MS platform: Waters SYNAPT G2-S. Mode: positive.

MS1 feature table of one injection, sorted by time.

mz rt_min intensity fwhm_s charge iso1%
449.290 12.51 2.3e2 7 - -
595.389 12.55 5.8e2 6 2 84
617.396 12.55 3.8e2 7 2 82
202.102 12.55 3.2e2 8 - -
533.357 12.55 3.0e2 15 - -
655.400 12.55 2.7e2 4 - -
573.372 12.56 4.6e2 6 2 96
529.383 12.56 4.1e2 5 - -
595.381 12.56 3.8e2 9 - -
823.351 12.56 3.2e2 8 - -
691.506 12.56 3.1e2 9 - -
200.138 12.56 2.6e2 7 - -
299.160 12.56 2.4e2 7 - -
790.612 12.56 5.2e2 7 - -
228.264 12.56 3.7e2 11 - -
746.582 12.56 2.9e2 6 - -
550.645 12.56 2.9e2 2 - -
611.368 12.56 2.7e2 6 - -
312.324 12.56 2.5e2 5 - -
550.444 12.57 5.1e2 22 - -
305.266 12.57 5.0e2 3 - -
574.413 12.57 4.3e2 5 - -
285.094 12.57 2.7e2 5 - -
593.955 12.57 2.6e2 5 - -
901.724 12.58 3.3e2 8 - -
677.457 12.58 2.7e2 10 - -
315.177 12.59 4.2e2 10 - -
269.244 12.59 3.8e2 9 - -
89.052 12.59 3.2e2 9 - -
350.254 12.59 3.1e2 11 - -
193.095 12.59 3.1e2 6 - -
471.391 12.59 3.0e2 5 - -
747.581 12.59 2.9e2 8 - -
523.480 12.59 2.7e2 12 - -
158.089 12.59 2.5e2 15 - -
567.340 12.60 4.8e2 4 - -
105.062 12.60 4.5e2 10 - -
535.260 12.60 4.0e2 7 - -
529.342 12.60 3.9e2 8 2 80
139.091 12.60 3.9e2 4 - -
